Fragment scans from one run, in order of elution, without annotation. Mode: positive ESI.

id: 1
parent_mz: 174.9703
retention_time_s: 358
productMz: [97.9901, 118.9167, 119.0796, 121.0445, 122.9527, 135.0895, 136.9488, 138.9452, 157.9701, 168.9639, 171.0322, 174.9707]
y: [31, 48, 28, 31, 38, 44, 30, 40, 35, 36, 46, 100]

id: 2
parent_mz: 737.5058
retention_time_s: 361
productMz: [107.0874, 179.1643, 320.1107, 325.2052, 329.1726, 410.1706, 425.3152, 437.1914, 437.2355, 438.1938, 453.1663, 547.1075, 559.4905, 737.5051]
y: [13, 12, 13, 13, 14, 12, 12, 100, 12, 27, 12, 12, 12, 77]

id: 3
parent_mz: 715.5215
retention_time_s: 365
productMz: [117.0898, 175.1398, 249.1867, 353.1671, 360.9407, 438.2173, 450.1933, 453.1833, 521.7919, 530.5485, 615.7932, 675.2665, 692.0075, 711.4676]
y: [100, 40, 41, 39, 36, 41, 49, 42, 38, 46, 38, 47, 37, 41]

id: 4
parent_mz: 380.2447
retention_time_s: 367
productMz: [123.0739, 147.1182, 157.0054, 163.0656, 185.1381, 207.0675, 248.1638, 256.8100, 268.2024, 323.0442, 323.9857, 327.2288, 378.2815, 380.2471]
y: [32, 33, 40, 42, 38, 37, 35, 36, 34, 35, 39, 40, 36, 100]

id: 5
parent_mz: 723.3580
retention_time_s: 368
productMz: [101.0975, 135.0488, 137.0628, 172.1347, 255.1064, 283.0240, 295.1450, 421.2281, 479.2465, 498.0055, 530.7646, 581.2356, 715.8284, 723.3599]
y: [57, 49, 51, 47, 39, 46, 39, 50, 42, 65, 45, 40, 40, 100]

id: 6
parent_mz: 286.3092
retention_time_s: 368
productMz: [114.0045, 133.0851, 146.0962, 147.1035, 160.1052, 172.0796, 175.0426, 183.1150, 188.8802, 219.0293, 224.1488, 227.0186, 234.9253, 243.1690]
y: [76, 81, 74, 85, 80, 80, 78, 70, 89, 80, 83, 81, 100, 83]

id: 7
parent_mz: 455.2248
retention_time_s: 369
productMz: [110.1027, 141.0579, 237.1078, 241.1016, 253.1326, 280.8847, 305.2135, 337.0216, 337.1598, 338.1603, 341.1540, 346.8481, 359.8827, 455.2255]
y: [24, 22, 100, 68, 22, 21, 21, 26, 87, 27, 45, 20, 22, 30]

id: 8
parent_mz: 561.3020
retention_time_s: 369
productMz: [116.0387, 135.0570, 145.1019, 236.1257, 293.1340, 295.1925, 353.1819, 359.2620, 379.2494, 443.9732, 452.8407, 502.2422, 508.5692, 561.3007]
y: [29, 23, 24, 29, 23, 23, 26, 35, 23, 28, 27, 23, 23, 100]

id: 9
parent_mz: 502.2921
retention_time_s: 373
productMz: [91.0522, 121.0312, 137.0558, 147.0845, 155.0092, 198.0544, 203.1794, 331.1833, 331.2159, 341.1808, 396.9761, 415.2814, 428.9348, 469.2388]
y: [80, 100, 85, 72, 73, 80, 72, 80, 80, 77, 80, 73, 77, 88]

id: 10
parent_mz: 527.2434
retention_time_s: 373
productMz: [164.9263, 171.1101, 174.0122, 202.2443, 223.0900, 311.9022, 323.1492, 327.1318, 412.1803, 424.1910, 427.2011, 459.3194, 467.5287, 494.2818]
y: [100, 69, 69, 74, 77, 83, 78, 91, 71, 72, 72, 71, 69, 74]

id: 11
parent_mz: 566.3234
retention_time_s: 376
productMz: [100.9815, 104.1045, 109.1027, 184.0691, 237.0996, 242.2825, 288.9139, 291.1443, 302.1547, 307.1433, 493.1404, 507.2529, 508.2533, 529.2981]
y: [30, 59, 24, 40, 24, 32, 32, 26, 24, 24, 26, 100, 67, 29]

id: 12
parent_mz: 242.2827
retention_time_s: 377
productMz: [113.0548, 118.0653, 121.0927, 127.0582, 138.0739, 140.9867, 167.9152, 170.0134, 171.0947, 179.0473, 204.8997, 213.0128, 215.1065, 242.2848]
y: [45, 44, 46, 50, 30, 28, 34, 44, 32, 30, 36, 52, 32, 100]

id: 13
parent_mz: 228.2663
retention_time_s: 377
productMz: [95.0455, 95.0823, 98.9792, 104.9521, 110.9715, 131.0693, 132.9514, 138.9626, 156.9783, 164.9214, 166.9854, 174.9888, 184.9665, 196.9080]
y: [46, 44, 59, 40, 48, 56, 58, 43, 59, 60, 56, 100, 60, 50]

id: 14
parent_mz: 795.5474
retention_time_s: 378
productMz: [133.0910, 242.2822, 256.9277, 258.2726, 260.9665, 377.2521, 437.1980, 585.8361, 627.3400, 633.7071, 640.3682, 664.6388, 750.7610, 795.5410]
y: [13, 12, 12, 11, 12, 18, 13, 18, 11, 11, 11, 13, 14, 100]

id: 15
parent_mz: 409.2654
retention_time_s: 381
productMz: [145.0997, 255.1413, 280.1382, 282.7728, 283.1779, 300.0031, 314.0392, 319.1743, 339.1848, 343.1884, 383.0889, 407.1756, 407.2930, 409.2657]
y: [15, 15, 17, 16, 15, 17, 17, 18, 18, 16, 16, 49, 15, 100]

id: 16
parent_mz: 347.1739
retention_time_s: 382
productMz: [121.1034, 147.0264, 200.0395, 204.0426, 233.1017, 234.7669, 237.1424, 245.1023, 249.1743, 261.9031, 267.0735, 334.0579, 341.2480, 347.1750]
y: [52, 67, 56, 60, 55, 67, 58, 100, 53, 52, 55, 54, 58, 80]

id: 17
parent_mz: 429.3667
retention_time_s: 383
productMz: [117.0724, 121.1034, 127.0355, 129.1002, 173.0838, 228.1328, 235.0910, 251.1198, 259.9453, 299.1660, 301.1246, 347.0672, 358.0090, 382.9060]
y: [66, 52, 50, 100, 54, 53, 51, 50, 51, 54, 53, 66, 54, 59]

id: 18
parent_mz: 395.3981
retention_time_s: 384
productMz: [107.0788, 132.1031, 140.1413, 177.1236, 210.9689, 234.0018, 277.1146, 278.7205, 284.0926, 310.1674, 339.1257, 357.2067, 357.8540, 393.1882]
y: [29, 28, 100, 28, 35, 28, 29, 38, 32, 29, 29, 29, 28, 28]

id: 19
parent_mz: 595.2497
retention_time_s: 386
productMz: [134.0779, 141.1471, 299.1625, 319.2490, 337.1279, 337.2631, 367.1880, 419.2409, 419.8850, 533.3628, 535.2372, 552.9415, 578.2401, 593.3099]
y: [57, 49, 46, 46, 45, 42, 45, 47, 44, 47, 80, 46, 45, 100]

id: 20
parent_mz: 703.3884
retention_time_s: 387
productMz: [104.1091, 158.9619, 197.1341, 304.9362, 380.2317, 381.2997, 394.1777, 403.2828, 437.1935, 531.0312, 566.3156, 603.0446, 618.4498, 703.3868]
y: [27, 33, 28, 26, 27, 25, 28, 30, 31, 30, 34, 26, 27, 100]

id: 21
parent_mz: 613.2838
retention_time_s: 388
productMz: [161.0991, 187.1065, 268.9555, 313.1168, 323.1422, 333.1670, 350.2183, 359.9205, 473.1523, 499.2081, 509.2427, 523.6348, 537.3505, 613.2800]
y: [55, 47, 48, 100, 67, 48, 56, 48, 50, 49, 76, 50, 51, 98]

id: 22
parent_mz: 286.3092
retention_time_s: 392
productMz: [96.0841, 117.0701, 123.1002, 136.9345, 137.0509, 149.0095, 163.0019, 180.0068, 180.0602, 184.0734, 188.0060, 200.9863, 240.9117, 244.9414]
y: [92, 100, 83, 68, 78, 75, 68, 86, 68, 77, 71, 71, 69, 83]

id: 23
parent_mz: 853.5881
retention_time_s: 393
productMz: [124.0405, 242.3070, 285.0967, 451.2032, 556.7714, 579.2979, 599.1978, 618.7601, 624.9941, 674.8218, 685.2125, 759.2925, 790.9312, 853.5819]
y: [21, 22, 27, 24, 25, 21, 25, 22, 24, 25, 23, 21, 31, 100]

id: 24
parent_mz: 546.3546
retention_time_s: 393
productMz: [104.1255, 184.0705, 185.0795, 250.1679, 301.1349, 304.2039, 305.2025, 306.2009, 353.1558, 444.9006, 528.3444, 528.3616, 543.2863, 544.3044]
y: [20, 100, 25, 33, 29, 30, 35, 78, 23, 21, 22, 25, 26, 20]

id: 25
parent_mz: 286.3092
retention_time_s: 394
productMz: [96.9936, 113.0588, 116.1032, 123.1070, 131.0008, 136.9267, 158.9938, 177.0949, 182.0959, 198.9208, 199.1371, 210.9578, 212.8410, 217.0165]
y: [48, 53, 59, 52, 50, 54, 47, 47, 48, 52, 47, 100, 56, 46]

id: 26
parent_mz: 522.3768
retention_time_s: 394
productMz: [165.0541, 184.0708, 185.0759, 189.1597, 199.0331, 218.1321, 229.0568, 236.1485, 237.1579, 242.2801, 293.0493, 322.9942, 520.2707, 522.3771]
y: [10, 41, 15, 9, 9, 11, 9, 13, 11, 10, 10, 9, 9, 100]

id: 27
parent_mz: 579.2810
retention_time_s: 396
productMz: [116.1012, 155.0118, 254.0397, 265.2641, 283.1147, 283.1482, 289.1444, 353.2641, 354.2645, 398.0835, 501.1913, 519.1957, 577.3167, 577.3568]
y: [40, 32, 37, 37, 41, 42, 33, 100, 32, 34, 34, 37, 46, 32]

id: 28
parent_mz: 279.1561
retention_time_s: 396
productMz: [114.0345, 118.0588, 128.9926, 143.0240, 144.0947, 149.0213, 168.0260, 177.0659, 192.8844, 195.9510, 204.9794, 219.0298, 237.1030, 247.1242]
y: [41, 43, 36, 39, 38, 100, 33, 34, 33, 36, 39, 40, 37, 36]

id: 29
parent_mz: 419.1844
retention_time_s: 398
productMz: [97.0249, 135.0175, 135.0799, 140.1345, 146.9805, 184.0454, 197.1532, 203.0798, 235.0993, 249.1805, 252.1457, 323.2228, 331.3893, 377.0705]
y: [45, 59, 60, 47, 100, 46, 49, 46, 46, 45, 45, 55, 51, 70]

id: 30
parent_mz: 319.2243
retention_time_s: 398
productMz: [113.0587, 123.0760, 161.0966, 185.0513, 204.1761, 209.1510, 211.9474, 215.0183, 240.1031, 240.8964, 248.1667, 263.1671, 303.1378, 308.9456]
y: [44, 100, 37, 45, 38, 61, 40, 39, 40, 37, 39, 45, 45, 45]

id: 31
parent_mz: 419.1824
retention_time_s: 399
productMz: [105.0659, 164.9950, 203.0372, 221.0428, 244.0575, 255.1696, 309.1379, 320.9615, 322.3894, 347.1039, 348.8749, 361.2356, 365.0322, 419.1797]
y: [39, 46, 41, 46, 44, 49, 40, 41, 40, 54, 42, 55, 48, 100]

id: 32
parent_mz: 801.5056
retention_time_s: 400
productMz: [171.1205, 185.0809, 269.1644, 285.1168, 317.2957, 357.1579, 390.2939, 407.1757, 419.1777, 435.3013, 491.3338, 615.7683, 678.9746, 801.4952]
y: [33, 36, 37, 35, 43, 38, 35, 40, 42, 38, 34, 37, 37, 100]

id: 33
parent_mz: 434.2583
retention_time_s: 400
productMz: [106.0492, 182.0876, 252.1329, 295.2096, 297.7421, 299.0624, 314.1729, 319.1989, 320.1729, 337.2372, 388.1461, 397.7332, 431.7581, 434.2568]
y: [55, 63, 60, 52, 53, 60, 61, 61, 87, 52, 67, 50, 63, 100]

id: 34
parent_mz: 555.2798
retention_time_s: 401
productMz: [95.0821, 184.0726, 223.0980, 237.1120, 239.2381, 240.2390, 313.2696, 323.1430, 337.1572, 338.1611, 341.1590, 437.2121, 553.3743, 555.2831]
y: [34, 25, 45, 27, 34, 30, 71, 35, 100, 45, 74, 29, 28, 77]

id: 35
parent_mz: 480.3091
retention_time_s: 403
productMz: [104.1042, 105.1112, 109.1030, 110.1073, 127.0403, 176.0350, 184.0698, 189.1299, 220.0238, 279.1105, 281.1025, 294.2094, 331.2490, 339.2809]
y: [100, 35, 38, 36, 36, 27, 77, 31, 28, 27, 31, 27, 31, 27]

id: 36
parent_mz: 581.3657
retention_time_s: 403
productMz: [133.1328, 230.9882, 253.0987, 296.0525, 309.1180, 339.2884, 353.2630, 354.2686, 385.1418, 402.8996, 437.9272, 439.6950, 579.2838, 581.3669]
y: [6, 7, 7, 5, 6, 9, 59, 17, 5, 6, 6, 6, 10, 100]

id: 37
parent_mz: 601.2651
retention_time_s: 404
productMz: [203.0351, 241.1412, 270.9819, 332.2097, 343.0196, 345.0206, 348.1145, 357.1517, 390.2521, 429.2901, 446.6839, 468.1667, 497.1436, 601.2632]
y: [10, 10, 14, 9, 10, 10, 10, 9, 10, 9, 10, 10, 10, 100]

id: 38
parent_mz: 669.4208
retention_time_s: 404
productMz: [163.0710, 239.1211, 323.1379, 354.2651, 374.2364, 375.3036, 419.1898, 451.4796, 459.2477, 477.0845, 490.8328, 560.7395, 601.2609, 669.4229]
y: [57, 57, 55, 56, 62, 53, 55, 60, 63, 56, 63, 54, 84, 100]

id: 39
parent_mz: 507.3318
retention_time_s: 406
productMz: [104.1046, 129.0989, 159.1150, 161.0591, 168.9509, 183.1720, 192.0368, 232.1793, 268.1538, 420.1958, 445.2628, 498.2860, 505.3501, 507.3312]
y: [17, 15, 14, 13, 14, 15, 15, 14, 19, 14, 17, 14, 19, 100]

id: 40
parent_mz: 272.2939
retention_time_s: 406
productMz: [98.9875, 99.0410, 143.9513, 157.0704, 159.0748, 170.0963, 171.1042, 176.1058, 183.0023, 185.0651, 187.1259, 187.9873, 237.0784, 270.2166]
y: [49, 63, 47, 60, 36, 47, 100, 48, 46, 42, 42, 51, 39, 45]

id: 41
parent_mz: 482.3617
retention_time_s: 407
productMz: [104.1056, 105.1315, 125.0015, 162.0558, 163.0734, 184.0724, 185.0706, 242.1155, 258.2856, 267.1476, 327.2795, 387.1555, 387.8490, 438.2265]
y: [100, 22, 19, 19, 19, 100, 22, 19, 21, 21, 29, 25, 20, 25]

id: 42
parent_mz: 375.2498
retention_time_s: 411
productMz: [119.0881, 155.0712, 157.0079, 159.1098, 188.9982, 189.0365, 199.1399, 213.9954, 235.1171, 272.8510, 284.2610, 314.8830, 351.1880, 375.2515]
y: [18, 17, 17, 21, 24, 19, 17, 18, 20, 16, 17, 21, 18, 100]

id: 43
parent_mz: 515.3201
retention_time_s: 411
productMz: [212.1013, 235.9733, 249.1117, 267.0141, 293.1608, 320.1661, 325.1656, 339.2878, 364.0905, 432.8804, 477.2075, 483.1895, 511.1767, 515.3191]
y: [15, 14, 16, 15, 21, 15, 16, 15, 16, 17, 19, 16, 16, 100]

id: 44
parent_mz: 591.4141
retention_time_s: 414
productMz: [135.0015, 172.1191, 176.0449, 235.0874, 259.0893, 273.2193, 292.2322, 319.1678, 321.2367, 334.2037, 351.1320, 365.1471, 434.7666, 568.1149]
y: [58, 84, 64, 61, 64, 66, 66, 64, 100, 63, 59, 76, 64, 59]

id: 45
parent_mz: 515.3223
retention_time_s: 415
productMz: [128.1146, 169.0853, 233.1171, 247.2491, 249.0582, 249.1744, 270.3155, 320.2243, 341.2703, 350.9529, 451.2249, 469.3033, 472.1014, 515.3245]
y: [17, 15, 15, 14, 17, 21, 14, 14, 15, 15, 15, 17, 16, 100]

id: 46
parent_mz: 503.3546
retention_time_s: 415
productMz: [104.1094, 141.0195, 221.2769, 236.1435, 268.1310, 270.3116, 293.1720, 369.1168, 419.1841, 421.2281, 445.2875, 460.1518, 482.3968, 503.3559]
y: [31, 31, 31, 54, 31, 37, 32, 31, 42, 30, 33, 34, 31, 100]

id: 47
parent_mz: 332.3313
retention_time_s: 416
productMz: [155.0216, 165.0208, 173.0342, 177.1213, 191.0587, 194.0996, 238.2503, 240.2626, 242.2608, 257.9148, 258.8842, 266.0522, 302.9229, 316.1415]
y: [89, 87, 69, 100, 75, 98, 73, 73, 73, 69, 89, 67, 67, 90]

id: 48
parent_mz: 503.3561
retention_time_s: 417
productMz: [104.1073, 113.0565, 190.1269, 236.1501, 247.2050, 291.2310, 311.0622, 361.1639, 392.0970, 409.7748, 482.3785, 500.3935, 501.3967, 503.3551]
y: [34, 32, 33, 50, 45, 43, 32, 31, 41, 32, 54, 52, 54, 100]

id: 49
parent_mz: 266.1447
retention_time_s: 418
productMz: [97.1014, 98.9893, 137.1023, 138.0903, 140.1534, 163.1087, 191.1768, 199.0638, 207.0960, 207.1275, 212.9396, 213.1371, 225.1334, 226.9258]
y: [55, 100, 53, 51, 56, 57, 52, 52, 60, 59, 59, 53, 53, 55]

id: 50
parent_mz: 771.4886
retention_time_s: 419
productMz: [125.0001, 250.0706, 375.2525, 376.2443, 392.3209, 407.2570, 443.2905, 461.2791, 463.3161, 498.2453, 595.9095, 667.1664, 690.3756, 771.4907]
y: [28, 25, 42, 30, 20, 20, 20, 23, 20, 18, 19, 19, 18, 100]

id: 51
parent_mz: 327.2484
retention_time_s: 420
productMz: [99.0884, 105.0742, 109.1006, 111.0782, 119.0844, 121.0399, 133.0626, 145.1021, 159.1180, 211.0878, 219.0119, 268.3001, 286.3080, 327.2504]
y: [45, 42, 50, 50, 46, 43, 69, 44, 100, 44, 45, 42, 50, 81]

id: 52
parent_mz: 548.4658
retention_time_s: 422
productMz: [121.0603, 147.0820, 153.0651, 154.0936, 173.1362, 213.2273, 270.3121, 271.3178, 287.1473, 295.1526, 345.2564, 363.8624, 388.8331, 545.4089]
y: [5, 7, 4, 3, 4, 3, 100, 18, 4, 3, 4, 4, 4, 4]

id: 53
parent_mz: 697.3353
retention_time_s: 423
productMz: [210.9259, 245.0631, 245.1130, 270.3129, 295.1347, 301.1365, 302.1329, 419.1821, 420.1782, 496.8202, 508.2690, 521.1152, 604.9269, 606.2935]
y: [10, 11, 12, 13, 11, 21, 15, 100, 23, 11, 12, 10, 11, 11]

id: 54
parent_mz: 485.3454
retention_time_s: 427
productMz: [117.0897, 119.0491, 121.0663, 123.1159, 162.0937, 221.1172, 247.2041, 349.1794, 365.1525, 398.3177, 401.2108, 419.1754, 428.8565, 483.2971]
y: [59, 69, 62, 47, 47, 50, 80, 49, 48, 61, 54, 100, 51, 52]

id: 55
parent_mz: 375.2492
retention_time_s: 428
productMz: [95.0452, 107.0844, 123.0694, 157.0227, 190.1353, 226.1529, 248.0977, 250.0358, 261.1531, 267.2154, 303.0547, 331.2553, 373.2132, 375.2485]
y: [19, 22, 22, 21, 25, 19, 21, 26, 24, 30, 21, 20, 20, 100]

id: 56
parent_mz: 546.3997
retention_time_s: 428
productMz: [86.1203, 121.0629, 122.0658, 133.0844, 164.9133, 165.0861, 209.1230, 223.0805, 249.2182, 286.3113, 291.2332, 320.1688, 403.2451, 469.1606]
y: [57, 88, 66, 99, 60, 61, 66, 62, 60, 90, 98, 100, 56, 56]

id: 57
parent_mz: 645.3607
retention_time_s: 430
productMz: [199.0269, 249.1454, 284.3305, 304.9071, 306.1596, 319.1641, 321.2303, 347.1516, 349.1719, 350.1780, 375.2483, 419.1800, 539.4463, 642.4086]
y: [41, 41, 36, 37, 33, 85, 37, 35, 100, 69, 61, 49, 33, 33]

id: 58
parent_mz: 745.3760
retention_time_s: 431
productMz: [135.0011, 184.0775, 306.8566, 349.1777, 350.1727, 359.2142, 376.2481, 386.1797, 405.1934, 419.1756, 420.1873, 421.1844, 521.3048, 742.3893]
y: [17, 17, 17, 68, 25, 19, 21, 20, 20, 100, 31, 25, 20, 17]

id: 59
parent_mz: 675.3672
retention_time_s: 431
productMz: [129.0531, 137.0601, 277.1376, 282.0631, 313.9363, 349.1763, 350.1794, 351.2131, 363.1602, 364.2831, 419.1800, 433.1861, 435.2136, 545.2357]
y: [11, 13, 16, 10, 9, 100, 19, 11, 12, 9, 22, 9, 10, 11]

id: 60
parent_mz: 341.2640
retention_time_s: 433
productMz: [105.0681, 119.0837, 122.0998, 133.0643, 146.1036, 151.0721, 156.1063, 165.1372, 197.1282, 207.0973, 220.9483, 224.2594, 240.2220, 298.8941]
y: [30, 53, 30, 100, 51, 37, 34, 42, 35, 66, 33, 34, 32, 34]

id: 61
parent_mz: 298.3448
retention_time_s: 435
productMz: [101.0617, 121.9615, 123.1226, 125.0559, 125.0938, 128.9836, 131.0875, 135.1149, 138.9662, 148.1244, 173.1269, 214.9487, 228.9034, 298.3437]
y: [32, 38, 35, 39, 41, 38, 33, 35, 35, 33, 34, 35, 31, 100]

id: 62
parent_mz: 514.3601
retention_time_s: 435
productMz: [135.0548, 166.0941, 213.2179, 233.1743, 249.0585, 253.1523, 273.1801, 309.0652, 310.1404, 396.9527, 451.1578, 485.2000, 503.1271, 512.3389]
y: [59, 58, 66, 57, 71, 66, 67, 76, 81, 65, 65, 100, 64, 58]

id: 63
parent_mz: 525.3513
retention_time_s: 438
productMz: [146.0942, 193.0919, 223.0900, 227.0703, 237.1430, 257.0529, 327.0818, 341.3150, 382.3344, 403.8828, 495.3937, 522.3353, 523.3169, 525.3436]
y: [60, 55, 51, 66, 50, 51, 52, 65, 50, 52, 51, 80, 100, 99]

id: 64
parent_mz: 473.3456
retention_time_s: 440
productMz: [121.0706, 121.1056, 123.1203, 164.1119, 169.0257, 181.0874, 220.1001, 229.1953, 297.9006, 303.9426, 415.0257, 417.2913, 431.0642, 473.3426]
y: [49, 38, 43, 38, 66, 36, 42, 42, 39, 42, 48, 37, 38, 100]

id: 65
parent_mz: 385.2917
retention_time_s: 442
productMz: [66.9739, 80.9207, 107.0894, 109.0633, 111.1182, 125.0981, 140.0381, 181.0822, 191.0725, 233.0928, 289.1713, 296.7236, 320.0571, 385.2867]
y: [29, 41, 28, 32, 27, 32, 27, 28, 33, 29, 33, 27, 36, 100]

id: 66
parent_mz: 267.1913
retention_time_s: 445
productMz: [116.0732, 119.0794, 123.0827, 125.9164, 135.0466, 135.0789, 154.9352, 164.9808, 167.0417, 182.9053, 190.1245, 195.0269, 211.0214, 251.1262]
y: [49, 100, 56, 56, 49, 55, 54, 95, 54, 56, 54, 48, 51, 58]

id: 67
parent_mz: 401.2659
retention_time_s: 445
productMz: [98.0629, 133.0957, 137.1304, 139.0506, 153.0479, 159.9771, 195.1048, 233.0320, 261.1533, 263.1255, 265.0986, 330.2204, 399.2454, 399.3080]
y: [51, 83, 64, 61, 49, 54, 51, 54, 75, 47, 46, 48, 47, 100]

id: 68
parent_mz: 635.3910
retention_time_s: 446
productMz: [207.1337, 223.1108, 247.1650, 307.1119, 311.2513, 313.2072, 332.1548, 349.1757, 350.1792, 351.1884, 421.0695, 577.3516, 587.1151, 631.3863]
y: [36, 44, 37, 36, 56, 48, 38, 100, 41, 40, 40, 37, 41, 38]

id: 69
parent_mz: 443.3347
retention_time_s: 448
productMz: [104.0789, 121.1012, 165.1562, 177.1080, 181.1194, 188.0934, 261.9546, 270.1582, 273.1170, 322.9044, 388.1620, 415.2241, 417.2422, 443.3330]
y: [18, 20, 19, 22, 19, 20, 24, 18, 19, 18, 20, 18, 18, 100]

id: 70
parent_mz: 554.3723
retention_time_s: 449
productMz: [125.1336, 142.0708, 153.1241, 175.1322, 182.0957, 186.1250, 233.1694, 284.3412, 290.2085, 308.1499, 435.3057, 495.3481, 501.2706, 554.3664]
y: [28, 28, 28, 32, 34, 28, 45, 28, 44, 36, 29, 29, 28, 100]

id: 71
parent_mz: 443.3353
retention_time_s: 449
productMz: [94.0659, 109.0611, 124.0494, 142.0755, 161.9364, 203.0288, 225.0498, 237.1883, 262.1769, 310.1082, 373.2117, 375.3063, 441.1851, 443.3341]
y: [17, 20, 20, 17, 17, 18, 22, 20, 17, 19, 17, 17, 18, 100]

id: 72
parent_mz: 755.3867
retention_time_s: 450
productMz: [249.1048, 250.1457, 311.1497, 315.1896, 342.1747, 376.2496, 377.2425, 379.2027, 388.2362, 401.2727, 403.2245, 441.2097, 637.3293, 755.3843]
y: [26, 25, 25, 32, 24, 25, 27, 22, 35, 24, 31, 30, 44, 100]

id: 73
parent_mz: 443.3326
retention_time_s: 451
productMz: [142.9307, 186.9049, 192.0307, 206.1144, 215.1290, 273.1694, 288.8492, 295.1513, 344.1916, 351.7768, 389.2289, 389.3074, 401.3573, 443.3297]
y: [21, 19, 18, 18, 22, 23, 19, 18, 18, 18, 21, 17, 18, 100]

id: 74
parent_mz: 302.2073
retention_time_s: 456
productMz: [95.0801, 95.1015, 107.0995, 115.0738, 133.1158, 134.0963, 153.0674, 163.1163, 171.0968, 183.0289, 185.1352, 189.1293, 213.1313, 255.1761]
y: [82, 71, 95, 71, 73, 82, 80, 100, 80, 71, 75, 91, 82, 77]

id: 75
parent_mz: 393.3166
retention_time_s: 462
productMz: [123.0451, 136.0718, 164.0968, 170.1141, 176.1372, 192.1308, 197.1449, 249.1232, 262.1751, 276.1875, 289.1472, 312.2077, 337.2593, 343.1035]
y: [17, 15, 15, 16, 16, 19, 22, 17, 100, 20, 19, 16, 17, 19]

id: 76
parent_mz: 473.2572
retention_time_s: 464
productMz: [117.0850, 169.0796, 193.1214, 202.1196, 204.1416, 287.1937, 319.2162, 339.2133, 350.2997, 386.2225, 391.2101, 412.3284, 426.2252, 471.3222]
y: [85, 68, 63, 100, 69, 70, 99, 67, 84, 59, 91, 59, 63, 64]

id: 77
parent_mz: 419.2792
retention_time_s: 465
productMz: [123.0780, 181.0736, 206.1086, 211.9905, 220.0523, 259.1302, 261.1429, 277.1409, 303.1704, 306.9647, 307.2018, 331.2293, 386.2696, 417.2662]
y: [59, 64, 63, 60, 60, 67, 67, 71, 100, 71, 68, 88, 60, 93]

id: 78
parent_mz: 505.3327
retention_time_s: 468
productMz: [95.0822, 130.1616, 173.0945, 236.1017, 298.9013, 311.1926, 322.3115, 336.1460, 375.3146, 448.3548, 502.3786, 503.3347, 503.3811, 505.3372]
y: [23, 23, 27, 27, 29, 26, 27, 24, 28, 28, 56, 34, 44, 100]

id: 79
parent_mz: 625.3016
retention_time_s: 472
productMz: [160.9628, 174.0540, 211.0588, 347.2487, 356.2109, 377.3218, 379.3427, 383.2096, 508.8433, 533.3351, 552.2838, 622.4214, 623.4031, 625.2973]
y: [41, 37, 38, 59, 43, 41, 38, 38, 39, 38, 66, 100, 54, 98]

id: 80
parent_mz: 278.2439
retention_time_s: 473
productMz: [105.1150, 108.9946, 115.0525, 138.9566, 149.0158, 151.0676, 155.9348, 167.0314, 189.0391, 191.0503, 199.0583, 209.9356, 211.0618, 259.0955]
y: [33, 31, 38, 34, 30, 42, 28, 34, 31, 47, 35, 100, 29, 36]

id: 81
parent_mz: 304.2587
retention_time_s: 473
productMz: [50.9535, 91.0540, 95.0452, 121.0991, 122.0932, 133.1003, 137.1303, 147.1181, 155.0364, 171.1125, 194.0718, 222.0799, 223.1252, 231.9606]
y: [42, 90, 53, 100, 42, 39, 44, 44, 43, 76, 41, 47, 50, 45]

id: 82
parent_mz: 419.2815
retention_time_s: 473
productMz: [153.0513, 177.0392, 181.1570, 294.8748, 305.1721, 308.2255, 339.1116, 340.2304, 357.2825, 373.3057, 401.3180, 417.2058, 417.2529, 417.2880]
y: [48, 53, 43, 46, 43, 44, 50, 59, 45, 43, 45, 50, 56, 100]

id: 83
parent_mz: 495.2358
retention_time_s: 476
productMz: [123.0361, 137.1324, 207.0638, 255.1154, 264.0263, 279.1259, 292.1668, 310.1638, 379.1560, 416.4938, 433.2188, 477.2649, 493.2700, 495.2329]
y: [12, 11, 11, 11, 11, 11, 12, 11, 12, 13, 13, 11, 17, 100]

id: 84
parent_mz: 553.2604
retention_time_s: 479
productMz: [123.0410, 125.0938, 133.0661, 183.0994, 220.9310, 225.1758, 279.8957, 303.2010, 326.2759, 349.2110, 414.2644, 419.1853, 551.3522, 553.2560]
y: [13, 14, 13, 14, 13, 13, 13, 14, 13, 14, 14, 15, 21, 100]

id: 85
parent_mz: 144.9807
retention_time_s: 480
productMz: [103.9528, 105.9535, 123.9632, 131.9548, 133.9537]
y: [100, 29, 23, 33, 32]

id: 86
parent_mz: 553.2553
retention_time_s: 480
productMz: [111.0721, 117.0924, 147.1159, 209.0803, 251.1327, 264.1825, 267.1151, 341.1125, 349.2142, 367.2001, 419.1830, 548.8501, 551.3457, 553.2507]
y: [9, 8, 10, 8, 8, 8, 8, 9, 8, 8, 8, 8, 18, 100]

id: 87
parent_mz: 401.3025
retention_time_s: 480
productMz: [95.0881, 113.0589, 125.0587, 149.0365, 153.0540, 181.1198, 229.1022, 237.1857, 248.1076, 299.1871, 305.2108, 343.2148, 382.3964, 401.2983]
y: [50, 48, 48, 48, 63, 46, 49, 54, 54, 47, 51, 49, 53, 100]

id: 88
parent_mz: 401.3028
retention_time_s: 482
productMz: [94.0738, 109.0973, 120.0283, 127.0760, 147.1183, 155.0613, 181.0849, 194.0887, 267.0792, 286.3084, 319.1925, 361.1996, 399.2386, 401.2984]
y: [38, 29, 43, 29, 29, 30, 33, 31, 30, 29, 34, 30, 29, 100]

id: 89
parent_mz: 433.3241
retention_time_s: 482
productMz: [111.0804, 111.1182, 143.0905, 165.0849, 219.0995, 223.0868, 232.1367, 277.1849, 309.1350, 343.1851, 375.2530, 431.3114, 431.3538, 433.3261]
y: [46, 48, 47, 46, 45, 53, 48, 50, 54, 44, 54, 65, 70, 100]

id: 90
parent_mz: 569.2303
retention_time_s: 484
productMz: [138.0921, 177.0152, 210.1344, 226.9437, 232.9071, 258.2673, 259.2844, 261.1041, 264.7710, 358.1706, 389.1742, 456.1887, 475.1806, 566.4738]
y: [52, 57, 50, 54, 51, 100, 61, 52, 54, 53, 54, 51, 51, 52]

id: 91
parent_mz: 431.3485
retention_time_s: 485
productMz: [109.0984, 130.0955, 133.1392, 150.0877, 158.9715, 159.1121, 229.0233, 230.1180, 249.1207, 312.2967, 320.0316, 338.1919, 374.3236, 431.3469]
y: [59, 34, 32, 36, 39, 38, 31, 40, 32, 32, 34, 32, 40, 100]

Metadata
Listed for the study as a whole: Acropora, Porites
Acquired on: maXis
Run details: material: coral or algae tissue disc; setting: Millennium island; transect sample: E; method: maXis qTOF positive mode; extract: 70% methanol
Study: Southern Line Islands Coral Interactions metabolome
